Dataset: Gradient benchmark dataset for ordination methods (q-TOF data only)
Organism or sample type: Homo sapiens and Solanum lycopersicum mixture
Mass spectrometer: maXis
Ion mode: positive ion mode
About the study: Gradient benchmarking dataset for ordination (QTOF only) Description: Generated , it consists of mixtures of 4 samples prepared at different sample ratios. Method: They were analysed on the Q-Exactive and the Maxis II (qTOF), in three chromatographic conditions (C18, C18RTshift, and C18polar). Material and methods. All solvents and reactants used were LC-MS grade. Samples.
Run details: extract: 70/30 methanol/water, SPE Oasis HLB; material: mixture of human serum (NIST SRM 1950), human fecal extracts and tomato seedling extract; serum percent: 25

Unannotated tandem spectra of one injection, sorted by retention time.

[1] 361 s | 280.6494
# MZ|rel. int.
86.0941|123
98.9820|57
104.1060|348
109.1021|50
112.9904|296
117.0708|56
118.9194|89
124.9970|281
131.0009|122
136.9311|121
149.0166|60
154.9434|179
162.9453|155
166.0643|65
172.9542|153
180.9576|83
184.0719|999
185.0750|51
190.9623|429
198.9668|342
216.9771|580
228.9776|160

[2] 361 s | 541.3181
# MZ|rel. int.
104.1056|560
105.1092|39
146.9798|271
184.0717|135
198.9682|31
216.9776|62
240.0972|60
258.0406|31
258.9601|22
334.9643|31
339.1878|20
339.2238|80
339.2876|288
441.2411|74
445.1921|23
475.2189|62
485.2628|999
486.2740|86
504.2802|34
504.3460|120
505.3164|21

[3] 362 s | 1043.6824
# MZ|rel. int.
104.1062|265
184.0734|328
185.0763|23
339.2950|24
471.2513|36
485.2539|32
504.3367|81
505.3383|22
522.3564|999
523.3602|283
524.3647|24
536.3742|27
544.3428|41
622.0278|202
623.0260|28

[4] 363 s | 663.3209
# MZ|rel. int.
122.1104|370
172.0928|384
177.0930|361
181.1169|495
237.1125|370
307.2231|518
329.1693|375
445.2126|412
485.2661|375
523.2260|389
543.3796|999
562.4146|393
622.0225|916

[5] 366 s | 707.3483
# MZ|rel. int.
121.1009|939
184.0715|818
215.0687|470
241.1561|481
281.0818|590
331.1783|512
335.2643|999
474.1514|493
507.2079|500
588.4122|536

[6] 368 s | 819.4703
# MZ|rel. int.
93.0698|184
119.0854|168
185.1025|180
250.1495|172
275.1703|164
307.2165|192
350.2398|184
351.2135|297
445.1460|168
463.1447|214
491.2097|196
491.2614|999
492.2647|241
569.3002|275
816.6368|271
817.4636|499

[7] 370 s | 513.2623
# MZ|rel. int.
101.0129|34
104.1071|106
105.0724|37
124.9960|67
184.0726|999
185.0733|78
186.0801|37
201.0160|38
237.1123|35
287.1125|54
339.2786|40
349.1759|36
367.1757|159
454.2119|36
510.3352|44

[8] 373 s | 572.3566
# MZ|rel. int.
86.0928|39
104.1053|119
124.9993|32
146.1028|20
163.0184|28
184.0721|999
185.0772|45
258.1070|49
337.2009|27
383.1656|20
455.0994|22
554.3610|35

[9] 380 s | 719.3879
# MZ|rel. int.
104.1051|18
109.0999|15
147.1006|22
161.1337|18
194.9215|15
207.1369|16
243.0880|18
257.1458|15
259.2041|16
333.2396|20
397.1333|16
441.1690|153
442.1616|33
443.1917|18
491.2643|38
507.2511|15
519.2933|47
520.2869|32
540.3530|18
716.4568|18
717.3878|65
719.3958|999

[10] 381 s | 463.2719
# MZ|rel. int.
93.0698|29
95.0850|78
97.0997|31
98.9816|157
105.0686|37
107.0843|31
109.1003|86
119.0841|33
121.1002|49
123.1145|69
127.0153|136
133.0996|52
135.1127|34
147.1156|77
155.0084|164
161.1288|45
163.1464|45
183.0415|105
201.0522|57
263.2354|46
337.2733|999
338.2775|181

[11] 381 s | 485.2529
# MZ|rel. int.
95.0818|74
97.0996|39
107.0847|49
109.0631|37
109.0995|88
119.0833|104
133.0993|58
135.1165|60
147.1187|89
148.9959|999
161.1305|48
218.9937|76
223.0084|41
223.0340|176
241.0350|38
263.2342|77
337.2005|67
337.2720|776
338.2725|146
359.2476|37
377.2652|58
485.2599|271

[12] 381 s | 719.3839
# MZ|rel. int.
119.0838|65
147.1158|94
161.1289|70
165.0881|47
175.1492|47
241.1990|37
243.0844|37
249.1091|136
251.1295|43
257.1349|37
259.2078|72
333.2404|36
335.2610|76
337.2675|69
441.1708|382
442.1756|117
467.1838|68
491.2586|291
492.2599|71
519.2907|216
520.3030|84
717.3832|999

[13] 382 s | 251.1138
# MZ|rel. int.
118.9153|79
136.9281|419
154.9408|374
164.9640|68
172.9505|341
182.9671|43
190.9317|65
190.9620|999
195.9710|79
210.9647|65
218.9954|326
228.9827|53
246.9937|113

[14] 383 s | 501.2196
# MZ|rel. int.
164.9600|215
182.9691|106
190.9644|161
200.9829|659
218.9935|999
220.9912|157
238.9973|69
242.0061|66
242.9913|101
257.0118|390
259.0248|101
319.1923|207
320.1983|76
335.1860|92
337.2034|863
338.2065|213
445.1962|87
455.1871|92
473.1992|195
474.2074|97
483.2163|72
501.2208|157

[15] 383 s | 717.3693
# MZ|rel. int.
85.0277|68
107.0859|55
177.1218|55
189.1322|69
227.1326|115
243.0825|160
249.1076|316
251.1260|127
254.9605|60
257.0177|61
307.2231|57
337.2699|168
441.1615|180
467.1918|298
468.1781|87
469.2104|169
491.2631|999
492.2633|213
493.2519|70
497.3126|56
519.2897|101
557.3326|67

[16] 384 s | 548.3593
# MZ|rel. int.
86.0944|43
104.1050|182
105.1087|27
123.0411|24
125.0001|38
164.9583|25
184.0722|999
185.0800|29
200.9767|31
218.9934|74
257.0063|88
258.1059|36
319.1971|40
337.2005|79
427.1910|30
473.1940|67
483.2159|38
493.9982|46
501.2227|38
502.2320|27
530.3507|50
548.3655|118

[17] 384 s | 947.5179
# MZ|rel. int.
148.9970|353
229.1460|20
337.2720|160
338.2802|28
359.2646|29
485.1610|22
485.2625|999
486.2672|244
487.2660|69

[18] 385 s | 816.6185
# MZ|rel. int.
95.0831|102
114.0890|170
127.0383|125
133.1000|99
144.1402|94
145.0455|99
147.1118|90
159.1179|128
161.1312|96
163.1099|79
239.2365|175
255.2105|999
256.2194|125
335.2641|103
373.1811|137
383.2829|113
401.2876|319
489.3463|90
502.2556|105
673.4939|99
798.6121|190
799.6359|163

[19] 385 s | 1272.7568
# MZ|rel. int.
115.0389|191
127.0386|231
161.0808|142
239.2373|475
255.2107|686
259.0681|167
273.2263|237
398.3332|320
399.3343|179
401.2880|999
402.2933|483
416.3536|992
417.3542|533
674.5076|244
816.6383|464
818.6510|170

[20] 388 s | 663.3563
# MZ|rel. int.
91.0518|247
107.0846|250
173.1129|346
189.0038|253
241.1399|311
251.1668|333
307.2147|346
337.2057|304
337.2699|314
361.2249|336
413.1725|973
491.2649|999
622.0289|477

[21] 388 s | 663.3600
# MZ|rel. int.
91.0388|108
135.1160|127
161.1302|123
182.0901|112
187.1502|179
191.1418|136
210.1340|107
233.1920|145
243.0912|108
267.1168|114
307.2289|352
337.2334|108
337.2655|176
413.1751|364
414.1845|159
491.2637|999
602.0224|270
622.0308|704

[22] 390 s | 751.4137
# MZ|rel. int.
104.1077|46
135.1154|66
243.0725|41
255.1061|45
307.2320|44
473.2011|168
519.2891|84
520.2933|45
749.4224|61
751.4232|999

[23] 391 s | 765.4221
# MZ|rel. int.
147.1125|207
165.1314|285
257.0092|239
297.1693|526
307.2277|387
437.1940|247
491.2604|999
505.3899|349
515.2422|484
663.3657|309
763.3771|306
763.4299|795

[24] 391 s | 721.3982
# MZ|rel. int.
259.2088|47
337.2753|50
443.1868|46
469.2036|115
493.2733|88
519.3028|68
543.3704|79
574.7638|46
718.3977|47
719.3937|133
721.4056|999

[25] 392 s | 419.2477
# MZ|rel. int.
98.9822|346
109.0667|51
127.0144|46
133.0979|71
155.0086|999
156.0135|67
183.0433|200
210.1381|45
213.0481|55
256.1561|46
271.1981|46
315.2226|51
416.3440|56

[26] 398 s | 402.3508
# MZ|rel. int.
115.9635|245
116.9647|41
117.9592|124
118.9578|36
121.9557|36
128.9613|40
133.9715|118
135.9712|46
148.9601|63
149.9838|38
229.9151|41
243.9356|34
247.9369|114
269.9353|33
283.2623|999
284.2651|160
321.2010|42
331.9554|73
339.2165|37
375.9614|50
393.9749|40
395.9714|54

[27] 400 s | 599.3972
# MZ|rel. int.
137.0951|71
145.0999|83
147.0778|115
151.0742|91
157.1013|90
163.1098|76
165.0899|491
166.0908|69
171.1157|102
183.1142|70
185.1301|80
187.1480|52
203.1433|249
211.1462|62
221.1539|999
222.1569|171
247.1687|200
287.1986|154
313.2154|59
327.2337|52
391.2650|68
427.2825|55

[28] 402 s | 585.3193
# MZ|rel. int.
83.0840|23
95.0835|100
109.0997|98
123.1124|50
137.1318|78
165.1632|32
191.0027|44
209.0092|24
249.2583|88
250.2646|24
267.2661|464
268.2722|74
285.2741|102
286.2862|27
303.2824|27
341.3042|999
342.3071|199
343.3035|35
475.9922|47
557.9406|27
558.0114|110
559.0231|27

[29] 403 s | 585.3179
# MZ|rel. int.
83.0824|29
85.0997|32
95.0838|180
96.0896|26
97.0994|72
109.0286|43
109.0997|153
111.1167|49
137.1318|56
179.1785|35
190.9998|69
193.1920|39
249.2580|57
267.2679|578
268.2713|140
285.2786|164
286.2811|49
341.3040|999
342.3105|205
455.9886|25
475.9940|44
558.0201|107

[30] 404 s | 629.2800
# MZ|rel. int.
109.1027|264
145.1022|340
165.0884|296
173.1339|293
179.0905|302
209.0878|286
239.0937|312
259.1494|251
270.9867|999
359.2464|328

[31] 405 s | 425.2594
# MZ|rel. int.
95.0846|171
97.1017|87
112.9977|999
114.0041|45
121.1014|71
145.1009|58
149.1318|69
169.0254|975
170.0175|51
171.0260|48
181.0822|44
184.0782|58
187.0347|93
222.2318|54
239.2376|53
310.2997|63
313.2726|866
314.2792|251
341.2375|66

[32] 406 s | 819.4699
# MZ|rel. int.
107.0848|57
184.0684|89
250.1306|46
289.1451|56
291.1888|53
491.2599|74
519.2924|63
541.2565|112
542.2681|88
623.2875|50
641.4536|48
645.2525|59
658.4551|70
817.4597|139
819.4804|999

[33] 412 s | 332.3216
# MZ|rel. int.
91.0528|157
104.0627|44
117.0687|89
119.0540|38
119.0836|999
120.0893|159
188.0805|30
200.8550|22
212.2365|216
214.2543|30
218.8711|21
229.0869|23
229.1209|27

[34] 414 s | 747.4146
# MZ|rel. int.
241.1871|159
327.2240|170
335.2524|180
410.0358|168
412.9599|168
463.2209|155
469.2013|398
519.2930|999
520.2926|270
554.2372|161
581.4203|153
582.4159|167
583.3906|182
745.4261|180

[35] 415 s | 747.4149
# MZ|rel. int.
127.0371|85
145.1000|55
173.1313|90
175.1118|86
183.0623|56
243.0801|82
251.1249|120
283.0128|54
285.1030|117
318.1432|55
335.2543|114
336.2611|91
469.2055|321
470.2130|142
497.3091|79
507.2408|53
519.2939|999
520.3007|397
521.2955|54
622.0305|54
705.9802|76
745.4222|97

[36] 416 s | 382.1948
# MZ|rel. int.
98.9763|64
107.0826|68
109.0649|51
121.0991|62
175.1079|68
185.0474|71
201.0820|51
203.0570|72
213.1281|55
246.9857|68
249.0792|224
267.0889|485
268.0958|73
285.0995|999
286.1027|116
290.9250|48
303.1145|50
317.1792|151
335.1877|82
336.1826|48
339.2160|80
341.2377|55

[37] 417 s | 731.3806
# MZ|rel. int.
91.0413|217
105.0732|239
111.0728|162
140.0760|176
165.1252|166
175.1362|168
184.0678|405
201.1673|178
267.1026|176
286.1292|170
307.2266|272
467.3730|188
481.2058|501
491.2610|999
492.2591|264
497.2991|239
548.2542|186
556.2471|162
641.3914|196
728.4524|405
729.4762|327

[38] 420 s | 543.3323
# MZ|rel. int.
86.0945|42
104.1050|465
109.0996|38
146.9813|153
180.9496|31
184.0715|71
185.0778|33
211.1322|87
216.9760|58
247.2085|31
267.1611|30
270.9317|30
334.9541|37
341.3050|316
342.3185|30
443.2501|64
477.2330|46
487.2805|999
488.2811|64
506.2945|35
506.3524|164
507.3601|51

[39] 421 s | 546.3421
# MZ|rel. int.
104.1054|333
105.1089|22
109.0977|38
146.9810|241
147.1138|23
149.1293|22
184.0742|44
193.1180|53
211.1355|43
216.9785|30
341.3033|265
342.3104|36
443.2394|28
487.2777|999
488.2817|209
489.2852|25
506.3564|30
507.3669|31

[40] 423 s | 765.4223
# MZ|rel. int.
151.1151|172
173.0227|214
175.0784|212
184.0764|384
219.0100|176
249.0750|192
253.1515|216
267.0831|221
269.1362|212
285.1017|388
286.0988|196
317.1792|395
318.1763|187
333.1613|194
485.2018|352
487.2133|564
506.3643|210
519.2975|571
520.2990|192
573.6978|203
763.4293|999

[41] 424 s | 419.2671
# MZ|rel. int.
151.1105|338
155.0094|999
183.0442|575
184.0708|496
189.1344|280
245.0713|327
293.1400|435
295.1447|305
333.1667|323
339.2221|359

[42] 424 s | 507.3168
# MZ|rel. int.
93.0715|270
159.1198|256
171.0580|285
181.1213|566
183.0399|267
233.1895|380
285.0995|340
317.1761|999
321.1195|299
335.1897|639
393.9771|238

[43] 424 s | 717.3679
# MZ|rel. int.
104.1046|485
109.0989|999
184.0688|503
206.0997|497
237.1067|462
255.1329|583
283.1548|624
325.0924|445
331.2188|445
336.2698|451
439.1626|716
519.2847|941
520.2894|676
568.3422|474
580.2762|745
625.2663|491

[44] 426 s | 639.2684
# MZ|rel. int.
247.0894|140
258.8866|127
339.2214|220
357.2142|129
478.2062|132
550.2566|130
551.2632|253
552.2637|170
561.2509|150
564.2396|155
579.2625|680
580.2611|292
581.2694|159
602.0193|246
606.6690|149
610.2200|135
610.2830|388
611.2857|297
621.2729|551
623.2552|218
624.2603|999
625.2667|253

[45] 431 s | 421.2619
# MZ|rel. int.
98.9834|376
154.9735|34
155.0100|999
175.0251|44
183.0402|341
229.0744|40
287.1161|49
309.1546|42
358.2261|35
419.2792|147

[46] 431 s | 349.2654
# MZ|rel. int.
95.0836|42
122.0718|21
123.0801|108
135.0767|43
145.0986|20
179.1411|999
180.1448|71
193.1554|28

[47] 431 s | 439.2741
# MZ|rel. int.
81.0674|43
95.0844|23
98.9837|211
109.0961|27
127.0143|122
151.1519|34
155.0100|582
156.0129|23
169.9955|23
183.0416|400
184.0427|31
184.9495|28
201.0495|88
239.2334|46
257.2463|25
267.0687|29
313.2734|999
314.2763|147
317.1724|30
335.1985|32

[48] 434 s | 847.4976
# MZ|rel. int.
179.0688|563
201.0361|795
228.9323|788
258.1937|549
267.1468|633
273.1472|549
301.1429|591
309.1759|605
313.2682|830
333.1337|675
334.1465|605
335.2563|640
351.2140|703
386.1780|626
409.1781|774
411.1926|668
495.1906|654
519.2778|999
687.5087|570
844.4799|739

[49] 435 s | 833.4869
# MZ|rel. int.
104.0365|205
109.0839|200
147.1093|208
209.1115|337
279.1458|200
291.1967|304
307.2272|388
365.2324|806
449.1971|264
477.2272|396
483.2263|494
484.2578|205
491.2633|999
583.3214|380
591.6699|198
831.4869|624

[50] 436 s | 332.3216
# MZ|rel. int.
91.0530|501
119.0849|113
236.8794|32
240.2692|999
241.2753|155
286.3129|32
286.8632|41

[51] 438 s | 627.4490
# MZ|rel. int.
123.0447|66
123.0834|59
137.0760|55
144.9963|56
267.1631|55
289.9402|64
319.2166|61
323.0735|76
332.9659|76
525.2160|55
543.0107|100
560.0081|74
623.0165|80
624.0348|999
625.0389|242

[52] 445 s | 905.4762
# MZ|rel. int.
97.0661|31
136.1178|29
313.2711|39
389.1715|29
465.1869|31
519.2953|34
627.2685|66
668.9667|31
681.3389|82
905.4866|999

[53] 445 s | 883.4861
# MZ|rel. int.
93.0707|49
107.0869|101
117.0691|42
123.0763|40
145.1022|58
147.1154|95
161.1274|97
171.1130|76
189.1250|76
207.1365|367
243.2098|45
261.2209|87
279.1599|62
281.1756|744
282.1703|86
335.2576|999
336.2616|280
337.2675|56
541.3877|999
542.3866|353
543.3922|92
559.3971|43

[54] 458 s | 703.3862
# MZ|rel. int.
82.0744|65
91.0393|108
95.0847|109
121.0942|74
127.0356|94
149.1279|90
181.1219|97
184.0706|110
235.1301|131
259.0687|74
261.2236|92
287.1180|85
307.2285|174
453.2045|372
454.2126|135
469.2609|128
470.2938|66
491.2628|999
492.2607|315
493.2700|88
579.2576|70
607.2767|67

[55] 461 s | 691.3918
# MZ|rel. int.
119.0573|48
137.0639|50
147.1129|55
149.1301|55
171.1138|72
184.0692|103
189.0133|50
207.1144|55
207.1378|49
243.0851|70
307.2215|77
336.2583|72
363.1771|55
397.9660|64
413.1783|179
513.3541|120
519.2922|365
520.3165|48
540.0041|98
602.0348|111
649.9954|88
691.3999|999

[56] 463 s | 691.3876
# MZ|rel. int.
95.0836|171
105.0685|160
107.0845|288
109.0974|233
119.0844|237
121.1006|294
133.1009|172
135.1159|276
147.1154|411
161.1286|146
189.1270|202
207.1375|417
215.1823|252
281.1718|999
282.1842|148
307.2237|595
335.2589|295
413.1763|466
414.1700|143
513.3641|773
514.3650|290
519.2950|636

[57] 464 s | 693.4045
# MZ|rel. int.
91.0506|57
93.0661|67
95.0821|116
105.0718|70
121.0994|70
147.1163|90
155.1025|68
161.1323|93
171.1129|135
189.1291|54
207.1379|290
281.1749|419
282.1743|100
301.0938|103
307.2289|273
308.2292|110
413.1767|185
513.3596|372
514.3632|184
519.2914|286
520.2975|125
691.3997|999

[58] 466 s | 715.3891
# MZ|rel. int.
91.0525|43
95.0820|38
121.0988|72
127.0378|42
133.1022|42
145.0457|69
171.1187|51
233.1892|40
243.0825|60
247.1326|62
281.0979|49
299.1148|86
307.2270|92
366.1889|35
465.2098|495
466.2109|106
467.2264|50
469.2773|51
470.2845|37
491.2614|999
492.2631|306
553.3475|53

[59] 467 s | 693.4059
# MZ|rel. int.
95.0829|41
105.0676|80
107.0841|43
121.0982|184
133.1002|69
135.1145|48
147.1156|200
161.1313|140
171.1164|176
189.1252|87
207.1367|268
215.1789|125
233.1897|117
281.1746|474
282.1783|78
307.2252|999
308.2281|205
413.1728|46
513.3565|627
514.3589|243
515.3635|64
691.4024|206

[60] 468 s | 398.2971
# MZ|rel. int.
93.0681|92
103.0540|120
110.1055|95
115.9631|267
116.9677|68
119.0869|72
121.0626|999
122.0673|179
131.9745|73
133.9716|144
135.1162|139
148.9631|102
163.1483|150
177.9801|83
183.0392|71
247.9334|175
329.9626|77
331.9539|78
337.1983|87
339.2151|156
353.9568|121
373.9645|85

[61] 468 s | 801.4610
# MZ|rel. int.
139.0607|332
184.0723|470
307.2274|383
333.2086|741
334.2117|413
339.1786|370
491.2637|999
492.2560|590
551.2890|560
708.5871|422
745.4023|345
798.4456|383

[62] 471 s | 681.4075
# MZ|rel. int.
83.0858|127
93.0691|66
121.0989|522
122.1039|71
135.1119|64
139.1126|254
149.0975|92
149.1288|119
167.1025|87
184.0730|68
241.1436|999
242.1503|66
243.2090|89
261.2179|156
335.2581|269
336.2653|126
345.2459|81
361.2281|63
501.3282|79
501.3634|103
508.4966|105
622.0287|79

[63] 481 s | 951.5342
# MZ|rel. int.
127.0379|173
157.0963|59
173.0431|68
173.1316|75
175.1465|96
229.0847|65
229.1411|149
261.2256|94
269.1743|130
275.1982|196
335.2571|999
336.2580|156
349.2257|82
357.1845|64
413.2255|62
529.3939|369
530.3922|194
569.4163|136
570.4219|103
609.4519|74
622.0254|61
673.4449|80
